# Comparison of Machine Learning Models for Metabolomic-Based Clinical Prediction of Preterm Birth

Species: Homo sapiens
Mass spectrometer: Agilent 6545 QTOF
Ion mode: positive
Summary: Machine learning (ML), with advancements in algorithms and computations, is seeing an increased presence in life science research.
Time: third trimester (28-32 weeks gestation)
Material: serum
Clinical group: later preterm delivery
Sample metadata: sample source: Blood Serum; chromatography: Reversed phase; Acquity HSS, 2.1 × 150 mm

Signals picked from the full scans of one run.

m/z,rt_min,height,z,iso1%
449.287,10.64,4.0e2,-,-
405.260,10.64,3.8e2,-,-
399.198,10.64,3.6e2,-,-
236.164,10.65,9.4e2,-,-
421.232,10.65,1.8e3,1,18
472.827,10.65,1.3e3,-,-
70.991,10.65,8.5e2,-,-
161.096,10.65,6.7e2,-,-
590.402,10.65,6.6e2,-,-
262.144,10.66,1.7e3,-,-
199.093,10.66,1.7e3,2,30
464.312,10.66,6.1e2,-,-
399.250,10.66,5.6e2,-,-
296.153,10.66,5.2e2,-,-
259.064,10.66,3.9e2,-,-
111.020,10.67,4.9e2,-,-
299.162,10.67,4.2e2,-,-
687.438,10.68,6.4e2,2,68
693.474,10.70,1.1e3,-,-
567.887,10.70,1.0e3,2,62
283.224,10.70,4.4e2,-,-
141.958,10.70,3.3e2,-,-
570.867,10.71,1.4e3,2,38
465.955,10.71,3.7e2,3,91
371.275,10.72,7.1e2,-,-
327.250,10.72,7.1e2,-,-
694.477,10.73,4.8e2,-,-
250.178,10.73,3.5e2,-,-
442.300,10.73,3.5e2,-,-
559.374,10.73,3.1e2,-,-
503.354,10.73,3.1e2,-,-
454.295,10.74,3.6e2,-,-
89.008,10.75,3.6e2,-,-
450.814,10.76,1.1e3,-,-
223.988,10.76,3.1e2,-,-
397.197,10.77,5.8e2,-,-
665.927,10.77,6.4e2,2,42
451.316,10.77,5.0e2,-,-
883.593,10.78,4.4e2,-,-
549.355,10.78,4.8e2,-,-
140.952,10.78,3.7e2,-,-
100.956,10.79,3.8e2,-,-
335.124,10.80,1.1e3,-,-
546.376,10.80,7.3e2,-,-
684.960,10.80,4.2e2,-,-
90.976,10.80,3.4e2,-,-
133.930,10.80,3.1e2,-,-
367.187,10.81,1.2e3,1,22
567.349,10.81,4.1e2,-,-
414.326,10.81,3.1e2,-,-
548.854,10.82,1.4e3,-,-
662.947,10.82,4.5e2,2,77
139.987,10.82,4.3e2,-,-
665.425,10.82,8.1e2,-,-
545.874,10.83,9.9e2,-,-
438.287,10.84,6.3e2,-,-
514.654,10.85,4.1e2,3,81
431.780,10.87,7.9e2,-,-
438.788,10.87,3.2e2,-,-
839.568,10.88,5.4e2,-,-
92.006,10.88,3.2e2,-,-
431.279,10.89,1.6e3,1,23
643.412,10.89,1.1e3,2,59
428.801,10.89,6.3e2,2,54
99.969,10.89,3.2e2,-,-
140.068,10.89,3.2e2,-,-
649.447,10.89,7.5e2,-,-
402.263,10.90,4.1e2,-,-
269.246,10.90,3.7e2,-,-
495.292,10.91,7.3e2,-,-
349.177,10.91,3.5e2,-,-
641.436,10.91,3.5e2,-,-
314.305,10.92,5.1e2,-,-
341.153,10.92,3.3e2,-,-
339.157,10.92,5.8e2,-,-
640.934,10.93,4.9e2,-,-
224.164,10.93,3.5e2,-,-
250.178,10.93,3.2e2,-,-
523.861,10.93,1.1e3,-,-
280.160,10.94,4.8e2,-,-
149.024,10.94,1.8e3,-,-
324.216,10.94,1.2e3,-,-
579.291,10.94,7.4e2,-,-
515.347,10.94,3.9e2,-,-
371.275,10.94,3.5e2,-,-
90.976,10.94,3.2e2,-,-
279.158,10.95,1.3e3,-,-
311.145,10.95,3.4e2,-,-
524.363,10.96,6.3e2,-,-
411.092,10.97,4.7e2,-,-
527.342,10.98,5.3e2,-,-
499.979,10.98,3.7e2,-,-
92.503,10.98,3.6e2,-,-
621.901,10.98,8.6e2,2,45
618.921,10.99,5.9e2,2,79
621.399,11.00,1.3e3,-,-
354.263,11.01,9.9e2,-,-
253.143,11.01,6.3e2,-,-
101.071,11.01,3.7e2,-,-
409.265,11.02,9.8e2,-,-
254.247,11.02,3.4e2,-,-
89.507,11.03,3.1e2,-,-
340.393,11.04,5.5e2,-,-
502.350,11.05,6.0e2,-,-
485.303,11.05,4.7e2,-,-
409.768,11.05,5.3e2,-,-
99.969,11.05,3.8e2,-,-
355.244,11.05,3.3e2,-,-
414.327,11.05,3.1e2,-,-
223.988,11.06,3.2e2,-,-
795.542,11.06,6.1e2,-,-
501.848,11.07,9.0e2,-,-
319.223,11.07,3.7e2,-,-
605.422,11.08,4.1e2,-,-
327.228,11.09,5.6e2,-,-
101.071,11.09,3.4e2,-,-
505.328,11.10,4.1e2,-,-
311.145,11.10,3.5e2,-,-
90.976,11.11,3.3e2,-,-
596.909,11.11,7.3e2,-,-
599.386,11.12,1.3e3,2,66
327.250,11.13,5.5e2,-,-
597.410,11.15,4.6e2,-,-
694.445,11.15,4.4e2,-,-
223.988,11.15,3.2e2,-,-
107.966,11.16,3.9e2,-,-
92.503,11.17,3.5e2,-,-
61.007,11.18,4.3e2,-,-
81.521,11.18,3.9e2,-,-
139.987,11.18,3.4e2,-,-
479.835,11.18,7.4e2,2,60
694.948,11.19,3.1e2,-,-
482.814,11.20,8.9e2,-,-
577.875,11.20,8.3e2,-,-
482.314,11.21,1.7e3,1,23
577.373,11.21,1.3e3,-,-
470.627,11.22,3.5e2,-,-
101.071,11.22,4.3e2,-,-
224.164,11.22,3.3e2,-,-
639.407,11.22,3.3e2,-,-
575.397,11.23,4.7e2,-,-
362.179,11.24,5.4e2,-,-
751.515,11.24,5.3e2,-,-
366.207,11.24,4.3e2,-,-
595.381,11.25,5.1e2,-,-
380.190,11.25,3.2e2,-,-
574.895,11.25,6.7e2,-,-
578.376,11.25,3.9e2,-,-
349.177,11.27,1.7e3,-,-
672.433,11.27,5.3e2,-,-
307.188,11.28,3.6e2,-,-
391.186,11.29,1.3e3,-,-
551.354,11.29,5.1e2,-,-
311.145,11.29,3.3e2,-,-
92.503,11.29,3.7e2,-,-
672.934,11.30,3.4e2,-,-
439.188,11.31,8.7e2,-,-
385.168,11.31,6.3e2,-,-
507.327,11.31,6.1e2,-,-
463.302,11.32,5.9e2,-,-
211.112,11.32,5.6e2,-,-
460.268,11.32,3.2e2,-,-
552.882,11.32,7.0e2,-,-
441.184,11.32,3.6e2,-,-
467.809,11.32,3.6e2,-,-
419.276,11.33,4.9e2,-,-
509.308,11.33,3.4e2,-,-
555.862,11.34,7.9e2,2,38
467.307,11.35,6.5e2,-,-
553.384,11.35,5.0e2,-,-
460.300,11.35,1.2e3,2,44
375.249,11.35,4.7e2,-,-
362.180,11.35,4.6e2,-,-
321.239,11.35,3.3e2,-,-
555.360,11.36,1.2e3,-,-
457.822,11.36,5.2e2,-,-
124.964,11.36,3.3e2,-,-
650.420,11.37,6.2e2,-,-
133.930,11.37,4.6e2,-,-
145.985,11.39,3.2e2,-,-
707.490,11.39,3.7e2,-,-
556.365,11.40,3.4e2,-,-
650.921,11.41,4.7e2,-,-
647.942,11.42,3.5e2,-,-
533.848,11.42,5.3e2,-,-
313.213,11.43,3.2e2,-,-
533.347,11.44,1.0e3,-,-
201.976,11.46,4.6e2,-,-
605.421,11.46,3.8e2,-,-
479.260,11.46,7.4e2,-,-
327.228,11.47,5.8e2,-,-
139.987,11.47,3.4e2,-,-
140.068,11.47,3.1e2,-,-
723.427,11.47,8.1e2,-,-
100.956,11.48,4.8e2,-,-
100.076,11.48,4.2e2,-,-
145.955,11.48,3.5e2,-,-
99.969,11.48,3.7e2,-,-
321.239,11.49,5.4e2,-,-
180.138,11.49,3.2e2,-,-
